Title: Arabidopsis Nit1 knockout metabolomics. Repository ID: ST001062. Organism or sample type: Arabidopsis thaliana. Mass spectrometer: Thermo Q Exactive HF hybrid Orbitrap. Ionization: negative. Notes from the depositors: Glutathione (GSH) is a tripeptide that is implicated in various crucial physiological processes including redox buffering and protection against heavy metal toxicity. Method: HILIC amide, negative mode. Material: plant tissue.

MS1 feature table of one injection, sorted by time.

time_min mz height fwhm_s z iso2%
1.23 346.711 3.9e5 2 - -
1.24 91.002 1.8e6 26 - -
1.24 198.004 1.3e6 2 - -
1.24 115.920 8.2e5 6 - -
1.24 293.070 1.7e6 2 - -
1.24 196.976 1.5e6 2 - -
1.24 213.963 7.8e5 2 - -
1.24 252.778 7.2e5 2 - -
1.24 187.024 6.3e5 3 - -
1.24 139.003 5.1e5 2 - -
1.24 171.066 4.3e5 2 - -
1.24 347.758 3.8e5 1 - -
1.24 187.051 3.5e5 3 - -
1.24 379.683 3.4e5 3 - -
1.25 101.023 3.2e6 4 - -
1.25 240.996 6.5e5 2 - -
1.25 385.039 4.5e5 1 - -
1.25 289.744 3.8e5 2 - -
1.25 287.747 3.7e5 2 - -
1.26 251.096 3.4e5 2 - -
1.26 248.960 2.6e6 2 - -
1.26 215.019 1.6e6 2 1 -
1.26 241.995 1.0e6 2 - -
1.26 329.013 7.6e5 2 - -
1.26 261.025 7.0e5 2 - -
1.27 185.035 1.3e6 2 - -
1.27 291.091 1.3e6 2 - -
1.27 508.995 6.0e5 2 - -
1.27 819.528 4.8e5 2 1 -
1.27 115.039 4.2e5 2 - -
1.27 289.020 3.6e5 3 - -
1.28 197.807 1.7e6 7 - -
1.28 195.810 1.4e6 7 - -
1.28 99.007 9.6e5 1 - -
1.28 199.805 7.0e5 7 - -
1.28 127.039 6.9e5 3 - -
1.28 427.089 4.8e5 2 - -
1.28 321.062 4.1e5 2 - -
1.29 381.083 4.1e6 2 1 4
1.29 126.904 3.8e6 2 - -
1.29 151.039 3.4e6 2 1 -
1.29 236.005 3.2e6 2 1 -
1.29 210.983 2.8e6 2 1 -
1.29 417.060 2.8e6 2 1 29
1.29 221.045 2.4e6 2 1 -
1.29 133.991 2.3e6 1 - -
1.29 173.008 2.2e6 2 - -
1.29 139.039 1.6e6 2 1 -
1.29 395.062 1.3e6 1 - -
1.29 111.008 1.1e6 1 - -
1.29 300.922 1.1e6 2 - -
1.29 444.079 1.1e6 2 1 -
1.29 215.129 6.9e5 2 - -
1.29 169.014 4.8e5 3 - -
1.29 169.050 4.8e5 2 - -
1.29 71.013 4.6e5 2 - -
1.29 193.050 4.0e5 1 - -
1.29 165.022 3.7e5 2 - -
1.29 275.041 3.4e5 2 - -
1.29 333.851 3.2e5 2 - -
1.29 100.932 1.9e6 3 - -
1.29 791.497 1.2e6 2 1 13
1.29 177.999 9.3e5 2 - -
1.29 229.035 6.3e5 2 - -
1.30 282.066 1.0e6 2 - -
1.30 111.008 7.9e5 2 - -
1.30 265.012 3.6e5 2 - -
1.31 157.050 1.3e6 2 1 -
1.31 277.075 1.2e6 2 1 -
1.31 128.982 1.1e6 1 1 -
1.31 154.998 6.4e5 2 - -
1.31 162.838 5.7e5 8 - -
1.31 179.038 5.6e5 2 - -
1.31 236.096 5.1e5 1 - -
1.31 180.015 4.9e5 2 - -
1.31 160.841 4.6e5 5 - -
1.31 116.927 4.1e5 6 - -
1.31 115.002 4.1e5 3 - -
1.31 113.060 3.2e5 2 - -
1.31 257.819 3.0e5 4 - -
1.32 93.033 9.9e5 2 - -
1.32 209.989 9.2e5 3 - -
1.32 252.900 7.1e5 2 - -
1.32 224.953 3.8e5 2 - -
1.32 228.160 1.5e6 2 1 -
1.32 201.113 7.7e5 2 - -
1.32 152.034 5.4e5 2 - -
1.32 242.976 3.6e5 2 - -
1.32 131.070 3.1e5 3 - -
1.33 126.952 2.4e6 2 - -
1.33 225.113 2.1e6 2 1 -
1.33 321.062 6.2e5 2 1 -
1.33 508.996 4.5e5 2 - -
1.33 519.115 4.3e5 1 - -
1.34 165.018 3.9e6 2 1 -
1.34 495.076 3.8e6 2 1 -
1.34 444.079 3.6e6 2 1 4
1.34 281.067 6.5e5 2 - -
1.34 193.014 4.2e5 2 - -
1.34 113.995 4.0e5 2 - -
